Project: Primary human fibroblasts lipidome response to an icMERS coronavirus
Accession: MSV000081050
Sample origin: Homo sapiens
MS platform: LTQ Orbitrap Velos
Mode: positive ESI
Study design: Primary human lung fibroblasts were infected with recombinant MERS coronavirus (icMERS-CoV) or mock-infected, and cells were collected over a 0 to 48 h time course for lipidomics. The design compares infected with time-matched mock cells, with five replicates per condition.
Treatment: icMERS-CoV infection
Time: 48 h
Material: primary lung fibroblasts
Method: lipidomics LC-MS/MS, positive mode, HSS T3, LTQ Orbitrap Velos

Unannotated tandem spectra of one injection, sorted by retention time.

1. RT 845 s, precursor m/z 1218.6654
383.344   25, 401.338   85, 529.232   89, 583.331   39, 601.483   147, 711.311   25, 729.429   76, 783.536   36, 801.565   238, 911.638   35, 929.541   96, 983.421   24, 1001.622   185, 1111.551   83, 1128.901   50, 1129.663   182, 1183.731   25, 1201.725   999

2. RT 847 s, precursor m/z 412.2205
257.089   34, 313.152   195, 328.164   27, 355.150   999, 356.158   750, 369.216   38, 412.220   680

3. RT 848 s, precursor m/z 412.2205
313.171   119, 349.317   30, 352.275   35, 354.266   26, 355.148   331, 356.196   999, 357.302   65, 367.383   76, 369.274   143, 370.434   23, 377.366   30, 394.443   88, 395.339   155, 403.435   69

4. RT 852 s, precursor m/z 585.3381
159.060   64, 160.139   27, 195.029   33, 216.071   830, 217.102   390, 255.137   37, 285.208   26, 298.256   90, 299.202   47, 312.120   30, 314.251   23, 324.327   43, 325.325   26, 331.299   37, 353.317   32, 371.344   639, 372.255   999, 398.340   58, 416.344   31, 417.416   53, 419.212   84, 424.786   28, 427.017   23, 454.448   26, 475.376   29, 498.442   29, 501.259   29, 526.299   58, 528.462   23, 539.516   209, 542.359   28, 551.582   32, 568.439   44, 569.498   816

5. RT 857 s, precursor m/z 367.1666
101.134   20, 165.103   39, 195.190   31, 205.134   46, 228.834   31, 231.177   24, 233.121   30, 245.159   103, 247.283   24, 249.133   34, 261.186   21, 263.200   47, 307.353   226, 309.226   501, 311.235   47, 319.225   21, 321.302   85, 331.388   94, 332.351   21, 335.126   30, 340.189   82, 349.303   999, 350.319   100

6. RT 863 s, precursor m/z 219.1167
91.005   999, 107.097   53, 111.075   68, 122.978   39, 130.992   26, 135.049   122, 137.165   30, 141.074   672, 149.098   125, 153.113   47, 159.114   134, 160.028   95, 161.139   126, 163.051   106, 175.090   21, 177.182   185, 178.024   27, 191.200   177, 200.889   342, 202.151   64, 204.189   24

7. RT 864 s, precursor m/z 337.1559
113.043   34, 123.015   37, 133.069   70, 135.058   63, 139.104   28, 147.107   43, 151.152   24, 163.165   77, 167.809   29, 178.042   43, 179.198   28, 191.184   115, 195.090   63, 196.172   43, 197.158   57, 209.238   111, 211.220   27, 221.111   63, 229.288   27, 231.051   31, 248.188   49, 249.212   77, 253.290   61, 263.321   39, 273.330   60, 276.953   89, 279.224   109, 281.078   89, 291.171   206, 293.348   67, 301.252   121, 305.330   61, 307.284   33, 309.243   25, 319.240   999, 321.281   37

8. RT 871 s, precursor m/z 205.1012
123.120   54, 135.084   471, 147.088   122, 149.128   999, 163.141   229, 164.022   401, 176.126   196, 200.123   82

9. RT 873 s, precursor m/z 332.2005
117.092   290, 122.045   386, 127.059   136, 136.145   204, 149.075   310, 150.113   76, 167.146   126, 175.042   97, 179.233   136, 182.163   226, 185.137   272, 212.114   224, 216.229   89, 218.260   105, 225.239   119, 227.192   88, 253.034   309, 256.063   103, 259.179   214, 269.258   232, 272.066   490, 273.199   292, 274.327   130, 277.120   208, 280.219   75, 285.151   105, 287.304   706, 288.146   485, 290.152   248, 294.719   77, 296.007   218, 297.231   396, 300.339   195, 302.685   209, 313.232   91, 315.350   999

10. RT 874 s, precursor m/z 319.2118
137.088   120, 139.138   26, 149.071   70, 151.113   42, 163.095   27, 165.127   20, 179.146   46, 197.166   565, 207.152   251, 219.123   24, 263.097   999, 273.247   52, 301.260   326

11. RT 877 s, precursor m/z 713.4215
159.044   38, 166.146   32, 201.927   20, 216.077   890, 217.019   51, 242.142   30, 298.163   755, 299.265   23, 367.370   23, 406.433   28, 416.288   110, 459.318   53, 472.745   21, 499.336   999, 500.370   45, 525.492   35, 538.503   25, 581.434   338, 582.457   45

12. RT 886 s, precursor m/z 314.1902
165.119   46, 184.180   40, 219.086   345, 296.256   249, 297.195   999

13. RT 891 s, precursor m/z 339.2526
109.074   21, 123.136   33, 149.097   22, 151.131   107, 179.224   22, 197.144   30, 217.111   209, 275.303   39, 285.303   24, 293.268   57, 303.309   135, 321.326   999

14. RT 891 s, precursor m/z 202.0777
128.954   6, 142.159   124, 184.205   8, 202.078   999

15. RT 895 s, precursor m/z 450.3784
145.000   191, 217.064   64, 289.183   253, 361.365   44, 432.690   115, 433.426   999

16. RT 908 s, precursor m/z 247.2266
107.048   999, 109.128   42, 111.147   29, 123.138   29, 124.079   45, 125.138   24, 135.088   90, 137.123   103, 149.069   172, 151.132   30, 158.973   35, 173.211   35, 177.201   103, 185.213   22, 189.196   104, 191.147   207, 219.270   68, 220.134   34, 230.211   42

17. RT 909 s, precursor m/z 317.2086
89.009   93, 99.027   46, 107.101   156, 117.026   47, 121.109   41, 135.171   164, 137.159   64, 149.100   64, 173.034   70, 177.099   101, 179.177   53, 190.975   53, 195.134   426, 195.893   130, 197.114   83, 203.180   121, 205.163   63, 215.236   120, 217.064   80, 233.283   150, 243.136   167, 247.275   40, 255.241   56, 257.002   413, 258.103   64, 259.153   92, 260.269   112, 271.289   377, 272.148   69, 276.231   79, 281.226   157, 289.207   197, 290.126   40, 299.246   999, 300.288   68, 311.380   93

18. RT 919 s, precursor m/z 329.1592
98.984   827, 126.002   49, 144.841   45, 149.060   64, 171.143   41, 174.992   111, 187.112   361, 209.096   162, 226.885   124, 245.117   116, 268.263   999, 269.189   64

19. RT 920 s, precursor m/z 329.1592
157.007   32, 177.040   22, 187.149   52, 190.995   22, 192.108   28, 203.106   31, 209.055   101, 213.072   434, 215.271   36, 216.989   271, 231.149   28, 233.255   23, 245.208   72, 250.975   261, 252.933   317, 255.291   36, 259.072   59, 268.290   264, 269.185   313, 273.047   999, 285.211   24, 297.358   29, 301.301   31, 311.241   236, 312.226   96, 320.818   33

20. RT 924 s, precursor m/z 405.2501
135.066   43, 219.124   36, 220.108   24, 274.167   26, 291.194   275, 303.181   999, 321.192   112, 375.251   655, 405.250   24

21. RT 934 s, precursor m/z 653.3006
541.311   207, 579.452   114, 597.337   999, 598.255   21, 635.486   109

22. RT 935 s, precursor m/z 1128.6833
251.286   62, 253.187   23, 267.133   42, 309.170   43, 311.276   79, 313.200   51, 327.265   49, 329.298   248, 353.245   46, 355.303   36, 371.374   37, 373.334   65, 397.389   38, 401.416   21, 415.381   39, 419.412   22, 477.357   223, 485.454   30, 521.471   39, 549.405   29, 567.516   25, 573.507   34, 617.554   24, 661.599   23, 697.600   34, 783.044   20, 903.673   28, 919.698   27, 1007.773   475, 1110.143   30, 1111.744   999

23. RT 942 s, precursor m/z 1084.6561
251.182   60, 265.176   20, 309.296   23, 311.160   34, 327.296   21, 329.227   212, 353.405   49, 371.349   22, 373.343   22, 397.220   23, 415.389   25, 433.267   24, 441.514   25, 477.453   164, 485.454   34, 521.459   22, 655.584   22, 661.569   34, 919.731   32, 963.751   272, 1023.876   20, 1067.738   999

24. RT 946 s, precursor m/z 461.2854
95.082   640, 135.081   837, 135.116   722, 138.159   807, 140.144   999, 248.980   677, 335.822   874, 347.387   738, 348.287   897

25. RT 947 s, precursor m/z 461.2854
105.089   55, 151.066   65, 159.029   44, 218.053   47, 220.126   61, 226.162   93, 237.168   175, 261.127   47, 287.329   46, 289.041   133, 290.329   39, 295.328   52, 321.364   164, 325.346   48, 333.144   46, 339.326   210, 341.402   76, 348.424   527, 355.126   66, 362.169   37, 374.315   64, 376.292   85, 403.494   98, 405.409   441, 415.505   197, 416.404   85, 417.249   67, 418.368   54, 419.412   59, 420.326   122, 425.268   93, 431.257   54, 433.436   38, 443.508   999, 444.517   140, 452.993   151

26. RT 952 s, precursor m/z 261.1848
81.082   43, 107.123   136, 133.069   31, 135.070   249, 136.963   73, 139.078   39, 149.077   438, 151.076   24, 159.077   65, 163.089   888, 175.083   148, 177.036   999, 184.981   84, 187.132   49, 188.134   37, 190.135   112, 191.076   227, 201.180   81, 202.102   75, 203.066   59, 205.204   213, 216.941   85, 220.033   22, 220.995   28, 224.990   56, 233.167   90, 236.118   51, 243.193   810

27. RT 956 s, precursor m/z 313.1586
91.116   251, 139.057   25, 149.002   49, 163.175   26, 171.162   26, 191.233   21, 207.232   27, 208.957   21, 217.070   699, 225.270   24, 235.094   301, 253.244   304, 257.193   67, 263.309   29, 281.235   140, 295.131   999, 296.241   46

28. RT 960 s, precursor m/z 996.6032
251.181   51, 253.218   32, 309.137   41, 329.194   134, 353.230   53, 373.289   26, 415.250   21, 477.334   148, 655.575   28, 771.591   38, 831.620   24, 875.588   428, 935.652   38, 979.071   87, 979.701   999

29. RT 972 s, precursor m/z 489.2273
105.146   338, 119.077   249, 130.987   34, 145.165   28, 157.173   35, 173.115   120, 185.077   96, 191.077   49, 197.048   40, 203.099   147, 207.145   85, 209.193   104, 215.098   53, 217.142   49, 229.053   539, 231.139   61, 233.105   254, 247.203   228, 249.187   37, 263.069   31, 265.130   193, 281.309   39, 293.117   924, 335.314   42, 357.283   28, 365.183   40, 367.201   50, 368.020   35, 369.279   838, 375.061   35, 377.372   199, 383.222   999, 443.378   42, 457.337   28, 470.874   78, 471.518   99

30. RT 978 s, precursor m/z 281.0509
97.081   24, 111.117   34, 123.035   44, 135.060   26, 149.094   21, 151.178   36, 167.074   22, 169.107   63, 185.151   21, 197.239   29, 205.979   22, 207.111   25, 221.237   42, 225.187   27, 235.286   180, 245.214   241, 263.197   999

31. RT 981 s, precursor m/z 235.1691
81.062   28, 85.045   65, 95.057   125, 100.901   40, 107.087   46, 112.992   55, 118.058   292, 121.128   98, 123.107   83, 135.109   196, 137.076   64, 151.120   321, 165.132   210, 175.102   69, 179.141   109, 189.043   135, 191.214   39, 193.197   160, 202.997   80, 207.028   97, 217.232   999, 217.896   108

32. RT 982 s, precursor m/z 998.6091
222.041   22, 253.120   57, 254.100   21, 328.284   23, 329.260   27, 330.174   82, 331.101   22, 355.240   33, 373.299   20, 399.352   23, 402.319   39, 415.398   31, 431.324   29, 465.347   27, 477.551   40, 478.585   125, 529.470   29, 530.357   33, 593.884   23, 597.300   33, 610.935   25, 627.352   21, 639.513   32, 655.121   35, 656.458   25, 701.773   46, 717.476   26, 769.521   26, 772.796   21, 876.687   105, 877.672   215, 914.231   35, 947.061   21, 981.077   113, 981.791   999

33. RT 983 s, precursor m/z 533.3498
125.098   83, 169.166   94, 195.104   69, 197.890   120, 235.257   94, 255.193   81, 313.316   82, 314.271   151, 345.024   101, 346.037   71, 362.425   98, 375.862   103, 387.902   108, 393.162   56, 402.362   101, 409.450   97, 451.263   83, 453.777   71, 456.426   135, 459.319   72, 471.578   279, 473.330   280, 474.388   109, 475.386   65, 477.402   516, 478.356   60, 483.350   144, 489.344   297, 495.032   63, 496.694   584, 501.520   167, 505.481   113, 515.549   872, 516.477   480, 523.809   111, 524.962   999

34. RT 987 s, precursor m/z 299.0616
199.072   311, 235.196   224, 253.195   566, 268.263   511, 270.279   999, 271.282   747

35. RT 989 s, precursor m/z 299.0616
99.939   28, 111.145   44, 115.143   28, 123.015   33, 125.125   56, 135.139   33, 138.087   44, 153.097   22, 163.127   24, 180.151   23, 183.127   55, 184.238   33, 193.201   45, 199.047   131, 227.902   34, 239.121   40, 241.272   37, 243.107   39, 245.299   40, 253.108   360, 253.751   62, 263.312   418, 264.322   53, 270.322   79, 281.233   999, 282.245   255, 283.143   443

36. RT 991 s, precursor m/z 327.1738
70.032   75, 105.041   24, 133.076   44, 137.068   26, 140.042   25, 151.073   38, 169.079   654, 177.071   42, 183.086   79, 205.073   86, 207.083   999, 214.185   101, 223.038   54, 225.148   115, 229.235   28, 239.279   50, 249.134   68, 251.011   531, 254.979   24, 267.203   109, 271.227   47, 285.238   29, 291.132   46, 295.214   97, 299.277   38, 309.259   406, 310.241   26

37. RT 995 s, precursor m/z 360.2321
95.019   182, 121.041   129, 151.133   84, 161.048   186, 165.177   179, 166.056   109, 168.197   115, 174.134   201, 189.187   85, 191.236   92, 194.129   256, 198.184   107, 212.110   87, 219.081   264, 221.127   320, 226.265   420, 226.948   117, 241.295   210, 247.036   470, 255.277   562, 256.231   292, 269.217   119, 275.046   242, 275.815   185, 286.265   82, 297.020   265, 301.163   196, 302.298   152, 303.260   113, 315.264   999, 318.219   226, 325.229   315, 330.281   204, 342.324   753, 343.367   264, 344.039   152

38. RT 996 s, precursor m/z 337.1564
95.090   25, 123.121   67, 138.862   27, 151.140   44, 152.178   22, 167.211   56, 177.216   54, 179.055   48, 191.188   63, 193.011   24, 199.051   22, 201.122   24, 215.178   56, 223.248   33, 235.106   45, 251.122   70, 277.296   172, 292.223   55, 295.208   46, 301.205   109, 309.337   27, 319.287   999

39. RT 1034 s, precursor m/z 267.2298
71.017   23, 83.052   77, 95.132   89, 99.085   24, 101.093   31, 111.073   41, 120.963   20, 123.161   128, 125.096   104, 126.065   20, 133.119   33, 141.187   40, 149.078   33, 151.105   168, 153.140   87, 155.104   90, 161.134   98, 163.075   76, 169.102   70, 175.194   44, 177.087   60, 179.185   64, 183.129   82, 191.147   91, 193.155   66, 194.161   106, 209.256   148, 211.193   160, 225.157   39, 231.202   385, 249.195   999, 250.199   106

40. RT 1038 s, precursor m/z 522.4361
145.044   202, 217.206   46, 289.260   209, 361.412   87, 433.423   128, 504.230   122, 505.468   999
